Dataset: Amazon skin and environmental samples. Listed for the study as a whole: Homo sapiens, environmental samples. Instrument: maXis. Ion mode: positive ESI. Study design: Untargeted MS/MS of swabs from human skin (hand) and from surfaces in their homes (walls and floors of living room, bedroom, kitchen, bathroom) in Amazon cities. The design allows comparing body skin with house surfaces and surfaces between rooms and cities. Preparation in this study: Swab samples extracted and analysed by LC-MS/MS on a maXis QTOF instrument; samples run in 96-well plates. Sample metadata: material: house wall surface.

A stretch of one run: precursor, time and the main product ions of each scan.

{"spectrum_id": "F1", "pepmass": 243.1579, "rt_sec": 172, "peaks": [[226.136, 3069], [225.149, 8188], [219.042, 3489], [207.136, 10000], [197.195, 3303], [191.133, 2883], [183.101, 3022], [167.108, 3022], [163.112, 4326], [163.081, 3069], [161.100, 4836], [156.142, 3162], [153.096, 3674], [150.066, 3162], [149.096, 3535], [143.104, 7207], [141.124, 2930], [135.081, 3115], [125.064, 2976], [123.080, 3257], [111.079, 4465], [101.057, 4512], [99.086, 3489], [99.042, 5723], [93.068, 3628], [91.055, 3674], [85.104, 3813], [84.045, 3442]]}

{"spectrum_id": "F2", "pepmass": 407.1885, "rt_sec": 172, "peaks": [[407.189, 10000], [405.210, 497], [383.227, 432], [349.187, 2335], [342.079, 323], [323.133, 345], [307.680, 361], [302.077, 334], [302.001, 339], [269.102, 372], [267.160, 454], [265.142, 448], [265.096, 383], [263.116, 328], [239.090, 377], [236.103, 312], [235.130, 328], [229.145, 350], [227.100, 334], [226.115, 405], [219.100, 596], [211.143, 328], [211.100, 323], [209.150, 350], [208.104, 383], [192.086, 323], [191.065, 350], [124.038, 361]]}

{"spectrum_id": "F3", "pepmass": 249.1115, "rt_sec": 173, "peaks": [[249.109, 10000], [231.146, 1528], [231.044, 1689], [228.103, 1582], [221.075, 1689], [219.121, 1475], [217.070, 1528], [207.092, 1984], [204.083, 1528], [188.103, 2306], [169.079, 1689], [165.121, 1448], [159.078, 1528], [158.066, 2949], [156.052, 1528], [155.055, 2520], [143.087, 2010], [142.078, 1743], [126.996, 1636], [119.093, 1555], [99.077, 1689], [99.047, 3191], [98.976, 1716], [97.029, 1501], [95.085, 1528], [87.043, 1555], [85.067, 1957], [84.044, 1421]]}

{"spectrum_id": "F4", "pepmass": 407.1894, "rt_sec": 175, "peaks": [[407.190, 10000], [389.279, 865], [376.173, 852], [362.177, 1425], [350.205, 1092], [349.186, 2717], [335.190, 826], [321.120, 826], [315.131, 999], [311.047, 1012], [285.121, 826], [283.164, 812], [267.147, 1132], [251.142, 812], [246.099, 799], [241.081, 1012], [239.137, 772], [237.073, 906], [235.093, 906], [233.071, 772], [223.142, 865], [217.031, 1105], [209.120, 959], [206.078, 1012], [193.093, 839], [165.090, 1172], [121.106, 839], [119.019, 1025]]}

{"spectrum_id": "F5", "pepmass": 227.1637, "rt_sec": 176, "peaks": [[227.167, 6777], [209.153, 10000], [209.117, 3318], [208.139, 2981], [193.123, 2886], [191.145, 5049], [186.989, 4424], [174.131, 3125], [167.073, 4375], [163.081, 3076], [153.089, 5386], [151.112, 4807], [149.174, 2932], [149.137, 3511], [149.090, 3364], [127.117, 5435], [127.076, 6973], [126.097, 3511], [123.147, 3174], [123.080, 5337], [122.106, 2886], [121.100, 3174], [109.099, 3318], [109.068, 4424], [105.066, 3030], [99.080, 3125], [99.044, 3943], [93.069, 3030]]}

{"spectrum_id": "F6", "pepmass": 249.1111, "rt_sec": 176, "peaks": [[249.109, 10000], [233.110, 2537], [233.079, 2052], [231.081, 2015], [230.176, 2126], [224.093, 2313], [219.086, 2351], [219.062, 1940], [209.103, 2313], [205.084, 2126], [195.137, 1940], [192.993, 1865], [187.076, 2500], [180.095, 2126], [176.094, 2126], [173.107, 2612], [172.097, 2388], [169.076, 2201], [167.030, 1978], [161.137, 2277], [160.117, 2015], [160.064, 2277], [152.151, 2313], [149.096, 2015], [133.105, 2686], [128.046, 2201], [95.052, 1940], [81.067, 2351]]}

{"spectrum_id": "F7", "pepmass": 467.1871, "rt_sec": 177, "peaks": [[467.188, 10000], [465.230, 812], [465.189, 1042], [464.692, 651], [451.162, 682], [449.168, 743], [407.186, 521], [330.146, 590], [303.097, 866], [285.179, 529], [283.148, 989], [281.142, 1564], [267.153, 873], [265.141, 728], [255.119, 582], [251.079, 490], [237.104, 575], [196.076, 506], [186.088, 468], [165.131, 468], [153.128, 483], [145.050, 697], [139.075, 544], [137.021, 513], [135.085, 513], [129.040, 590], [125.058, 544], [107.086, 513]]}

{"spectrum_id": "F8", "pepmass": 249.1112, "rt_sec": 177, "peaks": [[249.110, 10000], [237.073, 1801], [233.067, 1771], [223.159, 1628], [219.018, 1571], [215.207, 1743], [209.114, 1771], [208.078, 1515], [206.161, 1658], [206.086, 1658], [204.075, 3201], [193.065, 1600], [189.088, 2600], [185.094, 1886], [184.097, 1628], [179.066, 1743], [178.062, 1686], [173.131, 1714], [173.096, 1486], [173.078, 1829], [169.089, 1829], [163.117, 1515], [159.083, 1486], [149.094, 1543], [135.085, 1801], [115.040, 1600], [113.060, 1771], [97.062, 1600]]}

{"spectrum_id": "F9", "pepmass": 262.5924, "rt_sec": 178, "peaks": [[260.106, 3020], [251.086, 10000], [245.136, 4163], [227.172, 3225], [227.132, 3918], [226.109, 2654], [217.127, 3428], [210.155, 3838], [210.122, 2571], [209.118, 3796], [201.009, 3960], [185.113, 2490], [185.083, 2612], [182.071, 2693], [181.120, 2898], [180.036, 2490], [163.115, 3306], [159.124, 4326], [159.078, 3633], [157.052, 2939], [145.110, 2856], [130.999, 2449], [126.052, 3591], [125.096, 4612], [119.084, 3713], [111.038, 2612], [97.061, 2532], [81.031, 2693]]}

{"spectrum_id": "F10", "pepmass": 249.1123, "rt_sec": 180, "peaks": [[249.110, 10000], [231.099, 1541], [230.052, 1843], [229.085, 1490], [222.121, 1970], [221.947, 1591], [219.024, 1465], [214.086, 1439], [211.011, 2500], [203.107, 1843], [193.065, 1718], [191.079, 1389], [189.127, 2827], [189.089, 3005], [187.074, 1465], [185.116, 1919], [183.012, 1591], [177.124, 1439], [173.128, 1541], [170.076, 1364], [160.094, 1843], [159.078, 2703], [159.035, 1793], [153.055, 2096], [149.094, 1541], [137.059, 1414], [121.060, 1465], [107.044, 2046]]}

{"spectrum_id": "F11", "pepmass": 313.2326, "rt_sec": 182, "peaks": [[313.234, 10000], [311.229, 1549], [304.074, 1726], [296.188, 1394], [295.199, 1549], [295.137, 1903], [294.178, 1615], [279.194, 1416], [272.038, 1637], [269.183, 1460], [254.105, 1394], [237.088, 2566], [234.103, 1438], [225.091, 1969], [210.035, 1792], [209.119, 2235], [203.104, 1350], [200.083, 1372], [197.083, 1350], [170.109, 1482], [169.125, 1372], [163.117, 1549], [151.037, 1571], [143.110, 1416], [107.049, 6948], [105.037, 1460], [97.023, 1372], [91.057, 1438]]}

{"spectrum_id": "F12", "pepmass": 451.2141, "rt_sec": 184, "peaks": [[451.217, 10000], [431.183, 516], [423.159, 516], [393.211, 2214], [358.144, 479], [329.143, 546], [295.117, 494], [287.092, 479], [278.152, 471], [268.183, 509], [268.118, 464], [267.157, 1339], [265.137, 1600], [263.116, 494], [260.067, 509], [252.096, 471], [229.094, 471], [227.163, 464], [221.115, 733], [221.082, 471], [209.086, 509], [207.098, 673], [195.098, 569], [165.103, 621], [163.003, 531], [121.060, 658], [109.058, 471], [99.077, 479]]}

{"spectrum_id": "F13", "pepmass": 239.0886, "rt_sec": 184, "peaks": [[239.089, 10000], [229.109, 1146], [222.103, 982], [221.163, 966], [221.119, 1702], [220.096, 1555], [219.074, 1211], [209.071, 1179], [208.104, 1080], [203.070, 966], [199.098, 982], [199.030, 1097], [195.067, 1080], [191.079, 1031], [177.124, 1031], [163.111, 1293], [163.066, 966], [162.067, 1047], [159.082, 1113], [151.069, 933], [135.081, 1113], [127.080, 1113], [109.096, 966], [107.089, 1064], [99.042, 1735], [97.070, 1064], [95.084, 949], [81.070, 1179]]}

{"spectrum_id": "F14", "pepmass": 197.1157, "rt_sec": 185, "peaks": [[197.113, 10000], [193.972, 2629], [188.084, 2284], [183.093, 2284], [183.060, 2673], [181.083, 2284], [180.135, 2759], [179.146, 2328], [179.105, 4053], [179.066, 2241], [176.078, 2156], [171.190, 2413], [164.093, 2673], [161.112, 2585], [161.095, 5776], [157.988, 2715], [155.076, 3103], [154.117, 5000], [153.126, 2544], [151.115, 3318], [145.110, 2544], [138.057, 2198], [133.099, 2241], [126.039, 2759], [111.073, 2932], [108.018, 2888], [105.088, 2544], [97.063, 2803]]}

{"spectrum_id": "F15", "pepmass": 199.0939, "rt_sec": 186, "peaks": [[199.091, 10000], [197.133, 1677], [191.070, 2659], [188.084, 1741], [187.077, 1898], [187.055, 1741], [186.074, 1709], [183.136, 1962], [181.079, 2279], [173.073, 1962], [150.040, 2057], [144.066, 1898], [141.094, 1993], [141.054, 1868], [140.080, 1962], [140.043, 3704], [139.117, 2057], [137.033, 2152], [135.083, 1677], [133.094, 1709], [128.121, 1868], [126.068, 1898], [125.072, 1709], [124.049, 1898], [121.100, 1836], [97.029, 2120], [94.074, 2152], [91.048, 1993]]}

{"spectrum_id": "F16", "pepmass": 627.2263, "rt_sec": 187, "peaks": [[627.226, 10000], [625.280, 822], [625.180, 822], [547.259, 1277], [508.292, 1353], [507.270, 4248], [450.167, 974], [383.201, 2415], [381.183, 1404], [381.153, 1517], [373.110, 847], [345.053, 948], [339.168, 1125], [331.202, 797], [325.196, 1062], [321.142, 961], [307.106, 1036], [301.680, 834], [297.169, 936], [289.166, 859], [282.182, 822], [265.154, 1011], [209.158, 809], [207.130, 809], [199.011, 809], [185.080, 1113], [133.065, 809], [99.081, 809]]}

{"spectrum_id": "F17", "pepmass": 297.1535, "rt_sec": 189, "peaks": [[295.149, 3761], [280.159, 3407], [280.140, 3982], [279.139, 10000], [276.093, 3275], [253.128, 3804], [243.121, 3275], [241.074, 3275], [239.233, 3716], [237.122, 3850], [227.068, 3716], [219.143, 3450], [211.075, 4425], [189.067, 3229], [185.097, 3939], [183.098, 3495], [181.087, 4291], [173.068, 3229], [171.122, 3275], [159.082, 4602], [139.058, 3850], [131.054, 4379], [128.105, 3318], [126.089, 5223], [125.092, 4025], [123.079, 3318], [109.066, 3275], [107.047, 4379]]}

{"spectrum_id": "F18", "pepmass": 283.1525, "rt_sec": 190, "peaks": [[283.151, 10000], [281.141, 2544], [265.139, 2544], [247.170, 3391], [247.135, 3181], [241.100, 2297], [231.147, 2191], [231.054, 3391], [225.108, 2686], [219.143, 2227], [208.092, 2791], [205.126, 2367], [196.086, 2581], [184.106, 2402], [183.101, 5513], [179.102, 2367], [169.084, 2262], [167.105, 2402], [166.093, 2191], [161.097, 2686], [155.104, 4099], [137.097, 2756], [121.032, 2333], [111.081, 2402], [107.086, 2367], [99.045, 2156], [95.050, 2227], [93.070, 2756]]}

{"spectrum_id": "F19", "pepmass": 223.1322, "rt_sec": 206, "peaks": [[223.130, 10000], [213.106, 3049], [207.137, 3320], [207.095, 3281], [205.123, 2278], [200.098, 2588], [187.071, 2471], [183.090, 2703], [181.106, 2394], [179.117, 2935], [176.154, 3127], [165.090, 3552], [161.093, 2742], [160.084, 2201], [152.060, 2201], [149.137, 2278], [149.098, 3706], [141.042, 2317], [138.073, 2625], [137.098, 2549], [137.063, 2664], [123.078, 2317], [119.086, 2162], [109.067, 5869], [107.049, 2510], [103.037, 2162], [95.088, 2742], [94.068, 2240]]}

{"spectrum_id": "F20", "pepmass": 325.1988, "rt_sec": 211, "peaks": [[325.196, 10000], [308.200, 1229], [307.172, 956], [307.165, 1257], [305.171, 1257], [291.150, 1353], [289.181, 2118], [273.191, 1079], [269.141, 901], [261.189, 1052], [233.128, 1120], [226.094, 970], [181.050, 2035], [179.146, 942], [169.040, 916], [165.090, 888], [163.110, 1516], [163.067, 1120], [162.090, 1066], [151.081, 901], [137.058, 3074], [123.078, 1407], [117.071, 970], [111.046, 1107], [109.066, 997], [97.066, 1516], [93.072, 970], [91.052, 956]]}

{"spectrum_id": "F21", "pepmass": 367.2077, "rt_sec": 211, "peaks": [[367.207, 10000], [365.196, 4045], [351.258, 815], [349.193, 1006], [349.120, 927], [347.174, 905], [336.181, 849], [333.197, 972], [329.208, 749], [327.335, 782], [309.168, 1375], [307.147, 1061], [251.123, 1262], [233.113, 760], [212.127, 749], [203.101, 994], [193.127, 1509], [185.061, 1028], [184.150, 1028], [183.149, 9287], [183.068, 1017], [181.084, 1843], [179.076, 927], [157.144, 1307], [156.138, 5142], [129.040, 815], [124.051, 771], [101.060, 1866]]}

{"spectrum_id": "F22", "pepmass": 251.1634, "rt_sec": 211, "peaks": [[251.160, 10000], [241.118, 3718], [235.130, 2905], [233.121, 2649], [232.149, 2522], [230.091, 2478], [207.144, 2693], [203.141, 2478], [191.104, 2864], [187.116, 3547], [178.099, 3076], [175.114, 3547], [173.132, 2693], [169.118, 3975], [162.062, 3162], [153.090, 2734], [149.128, 2734], [141.092, 2522], [136.085, 2693], [135.083, 3547], [134.094, 2607], [133.112, 2563], [123.084, 2864], [121.097, 4231], [119.083, 2607], [113.058, 3076], [95.100, 2820], [93.066, 2563]]}

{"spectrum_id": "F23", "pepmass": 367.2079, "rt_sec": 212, "peaks": [[367.207, 10000], [365.191, 3284], [349.201, 1102], [333.178, 1265], [311.138, 789], [280.088, 917], [271.167, 882], [255.150, 800], [252.133, 1056], [251.169, 847], [251.124, 3247], [239.107, 800], [233.150, 894], [209.121, 905], [207.098, 1566], [195.102, 847], [189.121, 870], [184.149, 1752], [183.148, 9478], [182.074, 800], [180.084, 789], [174.099, 905], [165.087, 1694], [156.137, 4072], [138.066, 1427], [135.081, 1311], [133.101, 812], [107.084, 777]]}

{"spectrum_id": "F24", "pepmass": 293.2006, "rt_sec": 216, "peaks": [[275.160, 5684], [259.170, 6230], [257.148, 5547], [251.127, 5000], [249.139, 6230], [237.059, 5479], [230.100, 6094], [212.098, 6440], [211.131, 8286], [210.148, 4727], [207.107, 5479], [206.078, 5000], [171.108, 5479], [167.156, 5957], [157.100, 4727], [156.063, 4727], [155.105, 8906], [151.109, 10000], [139.110, 4863], [137.096, 4727], [127.117, 8149], [127.045, 5137], [125.096, 5752], [124.073, 5137], [119.089, 5273], [107.085, 4863], [107.052, 4932], [83.088, 4863]]}

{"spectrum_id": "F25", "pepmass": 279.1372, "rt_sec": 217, "peaks": [[267.087, 5479], [263.128, 4000], [248.114, 4260], [243.163, 3129], [238.097, 3478], [237.089, 4782], [234.122, 2999], [230.109, 3304], [227.151, 2912], [225.094, 4303], [223.072, 4521], [211.127, 3173], [211.073, 7435], [210.063, 3086], [195.069, 3739], [168.057, 5954], [155.105, 3783], [149.099, 3347], [149.022, 10000], [143.083, 5087], [141.063, 3434], [137.128, 2955], [135.080, 3608], [133.064, 6302], [131.050, 2955], [121.102, 5000], [107.047, 5131], [95.049, 2870]]}

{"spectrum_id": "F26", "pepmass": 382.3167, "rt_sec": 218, "peaks": [[380.224, 220], [293.194, 898], [222.155, 331], [221.153, 1018], [211.123, 270], [205.131, 217], [200.134, 207], [199.131, 1144], [184.153, 742], [183.149, 10000], [157.143, 329], [156.138, 1697]]}

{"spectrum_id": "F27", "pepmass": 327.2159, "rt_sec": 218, "peaks": [[327.211, 9029], [325.194, 6456], [311.225, 4223], [310.215, 5777], [309.200, 7184], [296.181, 3495], [295.130, 5291], [291.197, 4806], [291.149, 4272], [285.280, 3544], [208.081, 3641], [195.115, 4320], [187.074, 3738], [183.100, 5583], [179.112, 3883], [163.074, 5243], [155.105, 5631], [151.112, 10000], [135.081, 5049], [131.082, 5146], [129.052, 3447], [125.095, 7722], [125.060, 3495], [121.098, 5922], [117.068, 3592], [115.058, 3495], [110.109, 3447], [99.078, 5000]]}

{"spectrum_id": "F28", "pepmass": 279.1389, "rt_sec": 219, "peaks": [[279.142, 10000], [268.147, 3248], [267.083, 4490], [263.161, 3395], [263.131, 3577], [261.197, 2665], [249.110, 3687], [237.090, 4416], [236.085, 2994], [226.089, 3907], [212.076, 3248], [211.072, 2774], [205.120, 2629], [205.093, 2665], [199.075, 4636], [191.081, 2482], [181.090, 2811], [178.094, 2519], [150.027, 6132], [149.024, 6536], [143.083, 3248], [141.070, 2921], [135.119, 4161], [133.061, 3323], [129.050, 2555], [120.091, 2811], [91.055, 3248], [85.066, 3358]]}

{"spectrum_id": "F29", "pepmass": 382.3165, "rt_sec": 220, "peaks": [[380.237, 381], [380.207, 347], [365.227, 299], [365.194, 439], [363.259, 296], [363.181, 323], [345.168, 361], [301.117, 402], [293.694, 486], [293.194, 442], [293.137, 286], [292.150, 289], [279.692, 578], [221.153, 1133], [213.086, 347], [205.132, 374], [203.144, 316], [200.177, 517], [200.138, 364], [199.131, 1807], [184.152, 1323], [184.070, 316], [183.189, 323], [183.149, 10000], [157.142, 609], [156.136, 2117], [121.100, 415], [99.043, 364]]}

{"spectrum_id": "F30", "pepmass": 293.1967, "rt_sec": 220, "peaks": [[293.196, 10000], [275.162, 6138], [257.191, 6022], [257.116, 6900], [241.162, 5555], [239.104, 8827], [230.106, 7191], [229.154, 4266], [219.142, 5611], [215.147, 4150], [213.098, 4210], [211.128, 8827], [205.117, 6664], [202.134, 4501], [194.083, 5555], [193.157, 4266], [183.117, 4793], [181.091, 7486], [151.096, 4150], [147.118, 6548], [135.079, 6138], [133.105, 4561], [131.089, 4210], [123.080, 5263], [121.067, 4442], [119.083, 6840], [113.093, 4094], [95.050, 4094]]}

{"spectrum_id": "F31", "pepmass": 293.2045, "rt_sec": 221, "peaks": [[277.177, 5456], [276.110, 2924], [275.242, 3123], [275.196, 7390], [259.169, 2846], [257.138, 3005], [248.111, 3360], [220.132, 4270], [211.130, 10000], [209.119, 4584], [197.137, 3438], [195.098, 4547], [175.158, 2887], [169.089, 3005], [167.110, 3519], [163.113, 2924], [155.100, 4506], [153.090, 4466], [147.116, 4824], [147.079, 3557], [135.115, 2806], [133.100, 6680], [127.077, 3360], [125.092, 3479], [123.081, 4584], [119.090, 3043], [107.084, 4942], [91.051, 3834]]}

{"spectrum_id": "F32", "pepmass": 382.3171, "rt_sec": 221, "peaks": [[380.236, 1103], [366.205, 1207], [363.213, 1131], [349.197, 1416], [300.677, 684], [288.103, 903], [271.105, 751], [267.102, 960], [241.155, 846], [224.141, 703], [223.093, 760], [221.150, 1331], [213.080, 684], [199.127, 2710], [197.116, 675], [185.105, 656], [184.151, 1501], [183.149, 10000], [182.128, 856], [173.094, 865], [162.103, 694], [161.135, 894], [156.139, 3374], [156.080, 656], [123.085, 941], [121.067, 903], [109.102, 1046], [109.059, 856]]}

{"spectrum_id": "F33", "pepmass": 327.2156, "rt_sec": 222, "peaks": [[327.214, 5303], [325.196, 5400], [311.215, 4741], [309.209, 10000], [291.195, 7559], [273.183, 6104], [247.166, 5068], [235.136, 3896], [231.187, 4084], [225.120, 3896], [209.149, 3428], [189.132, 4414], [186.077, 3616], [179.106, 6621], [177.055, 4365], [165.093, 4602], [162.067, 6899], [157.123, 3616], [155.108, 5679], [153.052, 4084], [151.119, 5400], [147.118, 4602], [137.058, 5679], [133.101, 3992], [127.074, 6152], [125.095, 7607], [107.085, 4883], [99.043, 4741]]}

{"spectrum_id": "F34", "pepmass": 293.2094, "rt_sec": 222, "peaks": [[293.206, 7686], [277.179, 5784], [275.203, 10000], [275.142, 6054], [218.072, 5240], [211.132, 8299], [193.150, 7485], [183.112, 5306], [174.073, 5103], [171.117, 6054], [167.142, 5922], [156.100, 5716], [155.106, 5985], [153.089, 6598], [152.114, 4968], [150.092, 5578], [143.051, 5985], [138.950, 5034], [137.095, 7686], [135.115, 6804], [135.046, 6123], [133.053, 5172], [127.116, 8843], [127.071, 5647], [123.080, 6735], [120.084, 5306], [111.081, 8980], [107.084, 5034]]}

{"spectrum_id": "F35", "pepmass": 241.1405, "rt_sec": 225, "peaks": [[241.143, 10000], [239.177, 2878], [225.146, 3062], [223.167, 3062], [223.134, 4097], [223.095, 2769], [223.061, 2435], [222.143, 7563], [207.105, 3247], [205.123, 3174], [194.158, 2510], [191.053, 4060], [181.120, 2435], [174.086, 2842], [165.098, 2729], [154.122, 7271], [149.088, 2620], [141.126, 2510], [139.077, 2399], [133.066, 2510], [123.117, 2435], [120.106, 2769], [111.048, 2952], [109.108, 2842], [99.083, 2915], [98.062, 2546], [91.054, 2729], [86.060, 2620]]}

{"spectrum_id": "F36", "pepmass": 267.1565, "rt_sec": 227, "peaks": [[267.155, 10000], [265.142, 2255], [251.163, 1405], [250.141, 2015], [249.182, 1202], [249.147, 1460], [248.138, 1646], [227.040, 1331], [225.160, 1387], [213.127, 1312], [211.091, 1368], [209.112, 3789], [202.133, 1257], [186.114, 2125], [178.077, 1202], [177.094, 1183], [175.153, 1608], [175.085, 1238], [174.094, 1220], [172.117, 1183], [165.060, 1608], [162.131, 1349], [155.112, 2588], [152.082, 1978], [137.097, 1737], [133.103, 3049], [98.068, 1646], [87.044, 1405]]}

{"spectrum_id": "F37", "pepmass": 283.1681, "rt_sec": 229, "peaks": [[283.166, 7642], [267.160, 860], [265.141, 1995], [241.124, 668], [237.180, 604], [236.163, 631], [201.118, 979], [193.121, 796], [189.127, 2874], [185.086, 723], [182.081, 604], [165.162, 649], [164.114, 677], [163.091, 796], [161.099, 1382], [159.085, 677], [155.104, 1409], [155.036, 595], [147.080, 1628], [141.089, 1455], [139.079, 604], [133.066, 1153], [121.027, 1043], [119.091, 659], [115.038, 677], [108.052, 2734], [107.049, 10000], [99.046, 1116]]}

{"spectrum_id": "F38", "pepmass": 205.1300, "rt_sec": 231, "peaks": [[205.130, 10000], [196.126, 934], [189.129, 580], [187.111, 548], [186.115, 623], [181.094, 720], [178.120, 1010], [174.055, 515], [173.058, 827], [172.078, 687], [171.101, 1214], [171.072, 634], [169.019, 526], [163.076, 537], [161.979, 580], [161.135, 720], [161.092, 698], [160.079, 526], [156.067, 623], [152.170, 827], [149.094, 1289], [147.117, 569], [145.068, 558], [140.110, 580], [135.076, 666], [129.070, 558], [121.110, 838], [117.062, 784]]}

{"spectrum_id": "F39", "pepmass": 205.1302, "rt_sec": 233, "peaks": [[205.129, 10000], [195.084, 546], [194.088, 555], [193.102, 663], [190.059, 906], [189.157, 546], [189.105, 507], [182.125, 487], [182.091, 614], [178.121, 897], [177.058, 741], [176.099, 838], [173.060, 692], [167.107, 809], [165.121, 468], [163.119, 575], [160.069, 731], [155.058, 487], [149.094, 526], [149.028, 478], [147.078, 536], [147.040, 487], [145.068, 517], [143.098, 565], [130.086, 624], [125.094, 507], [119.086, 555], [117.064, 848]]}

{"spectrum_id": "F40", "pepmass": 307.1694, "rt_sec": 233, "peaks": [[307.166, 10000], [305.136, 2893], [291.193, 2808], [287.217, 2465], [264.161, 2435], [229.103, 2378], [227.121, 2178], [213.131, 2350], [193.120, 2263], [191.155, 2378], [189.125, 4355], [187.111, 4956], [173.095, 5786], [171.075, 3208], [171.008, 2206], [159.080, 2808], [157.062, 2321], [147.075, 3152], [135.082, 3237], [133.094, 2664], [133.067, 4155], [131.047, 9629], [123.083, 3096], [111.088, 2493], [108.051, 2866], [107.046, 2808], [99.044, 2751], [91.057, 2321]]}

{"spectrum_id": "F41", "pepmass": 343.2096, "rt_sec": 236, "peaks": [[328.229, 5705], [327.178, 7736], [325.205, 9061], [325.126, 6484], [315.100, 6954], [309.206, 10000], [307.177, 8669], [280.145, 5705], [249.127, 5705], [247.169, 9765], [241.165, 6171], [209.115, 7736], [173.130, 8982], [169.115, 6249], [167.105, 6406], [161.092, 5783], [145.103, 8050], [138.067, 5858], [137.096, 7502], [133.037, 5858], [127.115, 5783], [127.074, 8128], [125.062, 5705], [123.080, 8356], [121.103, 8748], [99.042, 9609], [95.083, 8050], [83.050, 5783]]}

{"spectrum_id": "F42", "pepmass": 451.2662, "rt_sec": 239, "peaks": [[451.264, 10000], [449.250, 2766], [435.265, 1192], [431.195, 995], [417.252, 972], [415.246, 1007], [374.740, 856], [363.205, 822], [335.138, 1099], [333.189, 856], [331.198, 810], [322.190, 810], [313.170, 868], [283.171, 1134], [267.157, 1725], [265.140, 914], [264.122, 856], [249.112, 1389], [245.074, 938], [235.092, 856], [199.081, 961], [198.146, 1157], [189.119, 833], [177.116, 1111], [167.073, 903], [143.108, 833], [141.091, 891], [133.103, 1250]]}

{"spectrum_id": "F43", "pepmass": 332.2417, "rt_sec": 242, "peaks": [[330.280, 5324], [326.131, 5485], [323.701, 6127], [314.149, 5080], [313.200, 6294], [297.200, 7825], [295.188, 6213], [266.120, 5324], [255.159, 5080], [244.175, 5244], [237.113, 6047], [213.168, 5244], [213.141, 5565], [211.169, 5967], [205.160, 5000], [197.125, 5726], [194.075, 10000], [193.124, 6127], [189.113, 5726], [182.125, 7418], [181.057, 5244], [179.104, 6695], [175.111, 8629], [168.106, 5485], [165.123, 8066], [163.120, 6047], [153.092, 5163], [145.106, 5565]]}

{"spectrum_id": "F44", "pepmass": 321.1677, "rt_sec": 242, "peaks": [[321.170, 10000], [319.185, 6846], [319.149, 3010], [302.143, 2510], [240.122, 2438], [227.127, 2401], [221.103, 3010], [221.080, 3010], [219.130, 2544], [215.139, 2294], [207.213, 2617], [205.122, 2544], [202.111, 2438], [187.101, 3047], [175.080, 2759], [163.107, 4336], [153.099, 2832], [151.118, 2473], [149.096, 3406], [147.117, 3083], [147.083, 3655], [125.096, 2510], [123.078, 4229], [121.100, 2617], [109.100, 2294], [99.013, 2617], [97.061, 2401], [89.057, 2294]]}

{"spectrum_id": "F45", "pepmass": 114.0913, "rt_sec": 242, "peaks": [[114.091, 10000], [95.085, 2152]]}

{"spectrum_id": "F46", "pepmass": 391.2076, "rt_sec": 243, "peaks": [[391.207, 10000], [389.247, 2827], [389.190, 1960], [375.211, 2810], [373.194, 1323], [343.176, 1144], [329.186, 1127], [307.136, 1274], [305.171, 1209], [271.090, 1259], [269.200, 1127], [265.113, 1144], [245.114, 1160], [232.076, 1177], [225.102, 1307], [221.109, 1748], [221.035, 1274], [205.122, 1683], [204.082, 1144], [195.098, 2581], [185.102, 1193], [173.131, 1536], [171.122, 1290], [164.106, 1177], [162.116, 1127], [153.087, 1683], [127.043, 1209], [99.043, 1274]]}

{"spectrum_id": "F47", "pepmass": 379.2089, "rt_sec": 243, "peaks": [[379.207, 10000], [377.335, 2490], [377.230, 2710], [377.197, 5786], [362.198, 3845], [361.244, 3625], [359.217, 3699], [343.282, 2673], [292.160, 2747], [291.213, 3149], [282.128, 2563], [277.148, 3369], [253.207, 2490], [223.161, 2527], [221.116, 3882], [213.086, 2600], [209.116, 4138], [205.129, 6191], [178.115, 4102], [174.142, 2747], [167.110, 2563], [165.094, 2893], [152.068, 2563], [135.074, 2637], [125.097, 2600], [123.119, 2710], [123.085, 2783], [95.087, 2637]]}

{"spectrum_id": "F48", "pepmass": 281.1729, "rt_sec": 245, "peaks": [[281.173, 10000], [265.143, 2869], [264.161, 3760], [263.164, 6006], [262.133, 2751], [257.061, 2751], [245.156, 3838], [235.169, 2559], [223.168, 3721], [221.094, 5156], [170.125, 2480], [169.056, 2441], [167.146, 2637], [155.107, 7827], [151.112, 2520], [151.074, 2520], [141.090, 2441], [139.108, 2404], [139.051, 2712], [137.095, 2559], [127.111, 5117], [123.088, 3682], [123.041, 2520], [119.054, 2404], [113.096, 2830], [111.115, 2441], [109.067, 2947], [107.051, 5312]]}

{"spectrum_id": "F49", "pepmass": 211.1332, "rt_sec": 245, "peaks": [[211.136, 10000], [193.079, 3394], [192.111, 3870], [191.142, 4346], [187.017, 3691], [184.967, 3870], [183.976, 3452], [183.066, 4285], [175.151, 4048], [168.145, 3750], [167.117, 3572], [166.126, 3452], [153.129, 3333], [152.117, 3750], [147.115, 3394], [147.076, 3928], [138.101, 3511], [138.064, 3511], [137.094, 3572], [135.119, 7085], [134.105, 4048], [133.102, 4167], [127.072, 3394], [123.117, 5894], [112.077, 4346], [109.097, 6011], [109.063, 3750], [105.072, 3750]]}

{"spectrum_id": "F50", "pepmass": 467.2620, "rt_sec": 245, "peaks": [[467.261, 10000], [465.376, 1584], [465.241, 2585], [436.235, 1584], [433.209, 1403], [428.208, 1366], [391.200, 1766], [356.232, 1348], [347.228, 1329], [297.169, 1366], [293.170, 1895], [267.159, 2222], [265.139, 1439], [262.108, 1348], [251.128, 3333], [250.129, 1548], [227.127, 2605], [225.112, 1676], [205.157, 1311], [200.069, 1421], [193.089, 2642], [183.098, 1968], [161.095, 1311], [160.122, 2205], [147.107, 1511], [127.110, 1621], [117.056, 1584], [95.056, 1311]]}

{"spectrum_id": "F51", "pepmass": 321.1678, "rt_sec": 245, "peaks": [[321.165, 10000], [319.189, 1782], [319.155, 1467], [305.204, 1929], [305.174, 2347], [304.171, 1321], [303.174, 1383], [275.166, 1321], [241.125, 1362], [236.101, 1447], [235.130, 1383], [229.112, 1362], [213.101, 1257], [200.095, 1321], [181.000, 1447], [172.083, 1257], [161.089, 1405], [158.061, 1426], [157.068, 1614], [151.077, 1300], [143.107, 1698], [111.079, 1488], [109.104, 1321], [107.086, 2515], [95.083, 2075], [95.052, 1300], [93.072, 1552], [81.033, 1300]]}
